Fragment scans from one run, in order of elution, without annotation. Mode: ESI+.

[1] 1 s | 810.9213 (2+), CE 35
- 1222.4990 = 11
- 1221.4822 = 12
- 1166.4639 = 4
- 1165.5120 = 17
- 1164.4877 = 30
- 1066.3967 = 5
- 1065.4254 = 10
- 994.4333 = 7
- 801.5203 = 4
- 793.6343 = 15
- 792.8135 = 5
- 788.0997 = 37
- 736.9752 = 88
- 736.2836 = 100
- 728.0513 = 7
- 722.6334 = 25
- 680.4680 = 46
- 679.7934 = 53
- 666.3774 = 9
- 665.7723 = 11
- 456.2080 = 3
- 308.2552 = 4

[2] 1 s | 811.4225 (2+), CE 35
- 1223.5095 = 2
- 1222.5355 = 6
- 1221.5300 = 2
- 1166.5195 = 5
- 1165.4607 = 16
- 1164.5028 = 6
- 1066.4165 = 6
- 1065.2797 = 3
- 995.4821 = 2
- 994.3780 = 3
- 802.1584 = 3
- 793.5928 = 6
- 788.4796 = 18
- 737.9437 = 4
- 736.9092 = 100
- 728.0475 = 5
- 723.4072 = 5
- 722.7601 = 9
- 680.9988 = 12
- 680.2142 = 36
- 666.8750 = 4
- 666.2147 = 9

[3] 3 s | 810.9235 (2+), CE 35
- 1222.4812 = 8
- 1221.4690 = 10
- 1166.5303 = 5
- 1165.5454 = 14
- 1164.5513 = 32
- 1066.5520 = 6
- 1065.4686 = 13
- 994.4527 = 8
- 801.5652 = 4
- 793.5600 = 13
- 792.7195 = 6
- 788.0546 = 29
- 736.9948 = 90
- 736.3052 = 100
- 727.7050 = 8
- 723.0261 = 11
- 722.3509 = 13
- 680.4676 = 45
- 679.7953 = 52
- 666.0505 = 21
- 538.2795 = 4
- 308.3257 = 6

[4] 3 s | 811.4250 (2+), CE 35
- 1222.5630 = 10
- 1221.4425 = 4
- 1166.5596 = 6
- 1165.4554 = 19
- 1164.4479 = 8
- 1066.4401 = 8
- 1065.4026 = 6
- 995.4448 = 3
- 802.1335 = 6
- 793.9988 = 12
- 793.2350 = 6
- 789.1170 = 5
- 788.3911 = 26
- 737.4324 = 35
- 736.7574 = 100
- 728.0182 = 8
- 723.5490 = 4
- 722.7618 = 13
- 681.0721 = 16
- 680.1848 = 51
- 666.8773 = 3
- 666.1871 = 14

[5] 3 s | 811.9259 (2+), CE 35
- 1223.6376 = 8
- 1222.6799 = 4
- 1167.5890 = 5
- 1166.5586 = 13
- 1165.5790 = 11
- 1164.4963 = 5
- 1067.5573 = 6
- 1066.4939 = 6
- 996.3992 = 3
- 794.1691 = 14
- 789.4711 = 6
- 788.8243 = 26
- 738.5466 = 5
- 737.4706 = 100
- 736.6229 = 27
- 729.0828 = 4
- 728.3539 = 5
- 723.5386 = 13
- 722.5771 = 4
- 680.9100 = 47
- 680.1744 = 19
- 666.5969 = 12

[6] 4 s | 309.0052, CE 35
- 282.0734 = 2
- 281.0548 = 100
- 280.0154 = 12
- 267.0047 = 33
- 265.9612 = 12
- 246.0620 = 17
- 245.0463 = 83
- 244.1688 = 12
- 239.0511 = 2
- 224.1055 = 2
- 217.0399 = 2
- 210.1207 = 10
- 209.1718 = 7
- 203.0811 = 21
- 202.1053 = 13
- 181.1169 = 2
- 176.1224 = 6
- 175.1136 = 4

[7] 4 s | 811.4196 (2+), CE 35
- 1222.4503 = 7
- 1221.3987 = 3
- 1166.5411 = 4
- 1165.5698 = 17
- 1164.5118 = 11
- 1066.5173 = 7
- 1065.4823 = 6
- 994.5081 = 3
- 793.9380 = 9
- 793.1937 = 4
- 789.0216 = 6
- 788.3079 = 19
- 737.4706 = 28
- 736.7094 = 100
- 728.4743 = 4
- 727.7790 = 3
- 723.5894 = 4
- 722.7700 = 12
- 680.9912 = 13
- 680.2047 = 46
- 667.0224 = 4
- 666.1921 = 12

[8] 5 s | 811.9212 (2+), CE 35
- 1223.5636 = 9
- 1222.4889 = 8
- 1167.5032 = 5
- 1166.4873 = 18
- 1165.5581 = 19
- 1164.4354 = 5
- 1067.5193 = 6
- 1066.5134 = 9
- 1065.4220 = 5
- 995.5256 = 5
- 794.3927 = 8
- 793.6143 = 5
- 789.1221 = 39
- 738.0361 = 25
- 737.4285 = 100
- 736.7742 = 58
- 728.1841 = 5
- 723.5596 = 16
- 680.9754 = 52
- 680.2452 = 31
- 666.9647 = 15
- 666.0853 = 11

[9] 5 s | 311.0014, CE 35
- 282.9706 = 100
- 282.1443 = 12
- 268.9548 = 37
- 267.9272 = 15
- 248.1444 = 8
- 247.0467 = 65
- 246.0299 = 10
- 245.0378 = 33
- 244.0527 = 4
- 212.1896 = 3
- 211.2276 = 2
- 210.1500 = 6
- 209.0534 = 5
- 204.9950 = 14
- 204.0196 = 6
- 203.0180 = 9
- 202.0200 = 3
- 181.0652 = 2
- 178.0751 = 4
- 177.0215 = 3
- 176.1261 = 3

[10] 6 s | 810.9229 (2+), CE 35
- 1222.6404 = 6
- 1221.4518 = 9
- 1166.5823 = 2
- 1165.4884 = 9
- 1164.4924 = 15
- 1066.5193 = 3
- 1065.3831 = 10
- 995.3973 = 2
- 994.4573 = 4
- 801.5114 = 3
- 793.3390 = 10
- 788.5620 = 12
- 787.7947 = 13
- 737.4894 = 11
- 736.5563 = 100
- 727.6145 = 4
- 722.6367 = 15
- 680.9746 = 5
- 680.0743 = 52
- 666.0230 = 14
- 538.2620 = 2

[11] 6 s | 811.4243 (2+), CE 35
- 1222.5018 = 9
- 1221.5302 = 5
- 1166.5532 = 6
- 1165.5500 = 18
- 1164.6394 = 9
- 1066.4639 = 7
- 1065.4996 = 5
- 995.3157 = 3
- 793.5399 = 10
- 789.4449 = 4
- 788.5394 = 16
- 738.0303 = 5
- 737.3929 = 23
- 736.7808 = 100
- 728.0178 = 7
- 723.5818 = 7
- 722.7919 = 11
- 680.9445 = 12
- 680.2850 = 48
- 666.5148 = 14
- 665.8030 = 5
- 308.2325 = 3

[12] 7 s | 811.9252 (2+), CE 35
- 1223.4359 = 7
- 1167.6206 = 3
- 1166.5724 = 16
- 1165.5701 = 12
- 1164.4817 = 5
- 1067.5237 = 5
- 1066.5265 = 6
- 995.4924 = 3
- 802.5688 = 9
- 794.1451 = 14
- 788.9874 = 26
- 738.4410 = 5
- 737.4968 = 100
- 736.7757 = 52
- 728.8517 = 4
- 728.2326 = 4
- 723.9427 = 4
- 723.2870 = 11
- 681.4019 = 10
- 680.6291 = 61
- 667.0065 = 12
- 666.1395 = 4

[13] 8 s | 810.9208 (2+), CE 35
- 1222.4927 = 8
- 1221.4963 = 16
- 1166.4744 = 4
- 1165.5444 = 14
- 1164.5007 = 31
- 1066.4147 = 8
- 1065.3994 = 13
- 994.5395 = 6
- 801.6545 = 5
- 793.6016 = 13
- 792.7571 = 5
- 788.8579 = 7
- 788.0022 = 35
- 736.9786 = 90
- 736.2866 = 100
- 727.8996 = 12
- 723.1270 = 15
- 722.3710 = 14
- 680.5326 = 42
- 679.8602 = 60
- 666.0718 = 26
- 308.1805 = 4

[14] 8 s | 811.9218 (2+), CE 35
- 1223.4869 = 6
- 1222.4523 = 4
- 1167.6118 = 2
- 1166.5177 = 13
- 1165.4895 = 11
- 1164.4620 = 2
- 1067.5680 = 5
- 1066.5237 = 4
- 1065.4684 = 3
- 794.8502 = 2
- 794.1361 = 11
- 788.9581 = 19
- 737.9575 = 18
- 737.1634 = 100
- 729.0356 = 3
- 728.1872 = 4
- 723.5204 = 11
- 680.9603 = 34
- 680.1723 = 17
- 666.9509 = 8
- 666.1990 = 6
- 308.1613 = 2

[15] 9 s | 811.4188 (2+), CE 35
- 1223.4767 = 4
- 1222.5092 = 10
- 1221.6387 = 4
- 1166.5347 = 5
- 1165.5869 = 21
- 1164.4747 = 8
- 1066.4994 = 7
- 1065.5176 = 5
- 995.4289 = 3
- 994.4882 = 4
- 802.0721 = 5
- 794.0514 = 11
- 793.3095 = 6
- 788.5435 = 28
- 737.4641 = 35
- 736.7415 = 100
- 728.0194 = 10
- 722.9913 = 18
- 681.0480 = 13
- 680.2574 = 51
- 666.3458 = 15
- 308.3185 = 3

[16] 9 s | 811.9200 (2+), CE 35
- 1223.6344 = 7
- 1222.6421 = 5
- 1167.5706 = 5
- 1166.5298 = 20
- 1165.5610 = 13
- 1164.6805 = 5
- 1067.5552 = 6
- 1066.4910 = 5
- 1065.6379 = 3
- 802.7092 = 5
- 794.1861 = 13
- 788.9598 = 29
- 738.3571 = 5
- 737.5020 = 100
- 736.8273 = 38
- 728.5549 = 4
- 723.8687 = 5
- 723.1245 = 11
- 680.9310 = 44
- 680.1650 = 22
- 666.9792 = 10
- 666.1120 = 5

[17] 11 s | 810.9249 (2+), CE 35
- 1222.5480 = 5
- 1221.5103 = 7
- 1166.5320 = 2
- 1165.5017 = 10
- 1164.4844 = 17
- 1066.3662 = 4
- 1065.4080 = 8
- 994.4668 = 3
- 801.6272 = 3
- 793.9493 = 5
- 793.0393 = 8
- 788.4869 = 12
- 787.7640 = 8
- 780.2922 = 2
- 737.4557 = 6
- 736.5712 = 100
- 727.5861 = 5
- 722.6219 = 17
- 680.4461 = 29
- 679.8121 = 31
- 666.0688 = 15
- 308.2156 = 3

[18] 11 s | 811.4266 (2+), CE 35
- 1222.5449 = 9
- 1221.5220 = 4
- 1166.5161 = 7
- 1165.4647 = 25
- 1164.4084 = 7
- 1066.4529 = 9
- 1065.4105 = 6
- 995.4870 = 4
- 994.4503 = 3
- 802.1334 = 4
- 794.3365 = 3
- 793.6307 = 8
- 788.4728 = 26
- 737.5239 = 37
- 736.7717 = 100
- 727.8491 = 5
- 723.5653 = 6
- 722.8309 = 15
- 681.0284 = 12
- 680.2575 = 55
- 666.9137 = 8
- 666.1984 = 12

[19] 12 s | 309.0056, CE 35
- 281.0438 = 100
- 280.1023 = 8
- 267.0016 = 29
- 265.9610 = 13
- 246.1131 = 12
- 245.0846 = 85
- 244.0644 = 10
- 210.1316 = 9
- 209.1170 = 8
- 203.0454 = 19
- 202.0462 = 12
- 181.0633 = 3
- 175.9774 = 5
- 174.9901 = 5

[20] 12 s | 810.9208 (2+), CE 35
- 1222.5864 = 4
- 1221.5527 = 8
- 1165.5342 = 10
- 1164.5537 = 17
- 1066.4435 = 4
- 1065.4423 = 8
- 994.4544 = 4
- 801.7247 = 3
- 794.1870 = 3
- 793.2263 = 7
- 788.9292 = 4
- 788.1087 = 17
- 737.4335 = 8
- 736.5693 = 100
- 728.4566 = 3
- 727.6976 = 4
- 722.5928 = 14
- 680.5026 = 25
- 679.7762 = 26
- 665.9972 = 15
- 308.2965 = 3

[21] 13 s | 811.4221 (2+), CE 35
- 1222.4929 = 7
- 1221.7747 = 3
- 1166.6079 = 6
- 1165.5013 = 17
- 1164.5562 = 7
- 1066.4419 = 7
- 1065.3782 = 4
- 995.5425 = 4
- 802.0162 = 6
- 794.0696 = 7
- 793.3208 = 4
- 788.4991 = 13
- 737.8350 = 6
- 736.8948 = 100
- 728.4596 = 3
- 727.7849 = 3
- 722.9339 = 13
- 681.4139 = 5
- 680.5184 = 41
- 679.7911 = 6
- 666.8345 = 6
- 666.2267 = 8

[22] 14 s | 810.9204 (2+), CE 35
- 1222.5081 = 9
- 1221.4597 = 13
- 1165.5793 = 16
- 1164.4755 = 29
- 1066.4714 = 6
- 1065.5001 = 12
- 995.4219 = 4
- 994.4761 = 7
- 793.9371 = 5
- 793.2501 = 14
- 788.9874 = 5
- 788.0833 = 32
- 736.9863 = 79
- 736.2707 = 100
- 727.6429 = 10
- 722.5507 = 24
- 680.4634 = 44
- 679.7747 = 45
- 666.4949 = 11
- 665.7895 = 12
- 538.2931 = 4
- 308.2485 = 4

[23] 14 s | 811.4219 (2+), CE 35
- 1223.6476 = 3
- 1222.5436 = 7
- 1221.6646 = 5
- 1166.5782 = 6
- 1165.4851 = 15
- 1164.6211 = 9
- 1066.4507 = 8
- 1065.4784 = 4
- 995.5063 = 3
- 794.0717 = 6
- 793.3039 = 4
- 788.5324 = 21
- 780.1239 = 2
- 737.5899 = 30
- 736.8162 = 100
- 728.5706 = 5
- 722.9517 = 15
- 681.0244 = 13
- 680.2445 = 43
- 671.6963 = 2
- 666.4334 = 13
- 456.3843 = 2

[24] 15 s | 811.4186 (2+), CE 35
- 1222.6046 = 6
- 1221.6609 = 3
- 1166.4562 = 6
- 1165.4976 = 13
- 1164.4797 = 7
- 1066.4447 = 6
- 1065.4531 = 3
- 995.3940 = 3
- 802.1497 = 3
- 794.4710 = 3
- 793.6426 = 7
- 789.0117 = 7
- 788.3290 = 14
- 737.9423 = 4
- 736.9172 = 100
- 728.5358 = 4
- 727.7153 = 3
- 722.9598 = 12
- 681.4933 = 3
- 680.8849 = 11
- 680.2482 = 45
- 666.2195 = 12

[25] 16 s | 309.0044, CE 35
- 281.0693 = 100
- 280.1805 = 13
- 266.9448 = 33
- 265.9722 = 10
- 246.1819 = 13
- 245.1175 = 93
- 244.0911 = 10
- 217.0080 = 2
- 210.1691 = 9
- 209.0830 = 10
- 203.1217 = 24
- 201.9991 = 10
- 181.2299 = 3
- 176.0962 = 7
- 174.9623 = 5

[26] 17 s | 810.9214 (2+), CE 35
- 1222.5981 = 6
- 1221.5215 = 15
- 1166.5540 = 7
- 1165.5433 = 15
- 1164.5854 = 29
- 1066.5132 = 7
- 1065.4758 = 13
- 995.4968 = 4
- 801.7141 = 5
- 793.4523 = 10
- 792.7284 = 7
- 788.8823 = 6
- 788.0534 = 39
- 736.9831 = 87
- 736.3111 = 100
- 728.5585 = 7
- 727.5737 = 5
- 723.5490 = 4
- 722.6607 = 23
- 680.9448 = 9
- 680.0208 = 85
- 665.9418 = 23

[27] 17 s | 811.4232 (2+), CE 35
- 1223.5667 = 3
- 1222.5457 = 10
- 1221.5056 = 4
- 1166.5306 = 6
- 1165.5715 = 22
- 1164.5254 = 8
- 1066.5005 = 6
- 1065.6165 = 4
- 995.4453 = 4
- 802.1327 = 3
- 794.0365 = 9
- 793.3416 = 5
- 788.5379 = 23
- 737.4595 = 35
- 736.7876 = 100
- 728.5010 = 6
- 727.7603 = 5
- 723.0515 = 17
- 681.0579 = 16
- 680.2841 = 49
- 666.5827 = 14
- 665.9727 = 6

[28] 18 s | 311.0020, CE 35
- 282.9918 = 100
- 282.0881 = 10
- 268.9469 = 43
- 268.0558 = 12
- 248.1196 = 7
- 247.0460 = 61
- 246.0182 = 11
- 245.0640 = 30
- 212.2213 = 3
- 211.1419 = 3
- 210.1325 = 6
- 209.1240 = 5
- 205.0945 = 11
- 204.0090 = 6
- 203.0371 = 8
- 202.0914 = 4
- 181.1571 = 2
- 177.9943 = 4
- 177.0880 = 3

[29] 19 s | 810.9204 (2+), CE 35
- 1222.6169 = 3
- 1221.6116 = 5
- 1166.6185 = 3
- 1165.6547 = 8
- 1164.4908 = 18
- 1066.4769 = 3
- 1065.4036 = 4
- 995.4958 = 3
- 994.5352 = 5
- 801.7090 = 5
- 794.1005 = 3
- 793.4328 = 6
- 788.9855 = 2
- 788.1243 = 20
- 737.5054 = 8
- 736.5720 = 100
- 727.8347 = 7
- 723.1399 = 6
- 722.3518 = 9
- 680.4567 = 27
- 679.7728 = 25
- 665.9390 = 14

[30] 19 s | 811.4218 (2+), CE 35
- 1222.5427 = 8
- 1221.8955 = 5
- 1166.5942 = 6
- 1165.5232 = 18
- 1164.5222 = 10
- 1066.5178 = 10
- 1065.5074 = 3
- 802.0152 = 4
- 793.6308 = 10
- 788.9977 = 7
- 788.3108 = 18
- 737.4948 = 39
- 736.7578 = 100
- 728.5912 = 4
- 727.7747 = 4
- 723.6367 = 8
- 722.7797 = 12
- 680.9918 = 16
- 680.2220 = 49
- 666.8969 = 4
- 666.2112 = 11
- 308.2509 = 3

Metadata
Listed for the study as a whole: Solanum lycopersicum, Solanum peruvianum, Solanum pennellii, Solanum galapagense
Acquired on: LTQ-FT (Thermo Fisher Scientific)
Sample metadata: organism: Solanum peruvianum; cultivar: LA3858; tissue: fruit
Title: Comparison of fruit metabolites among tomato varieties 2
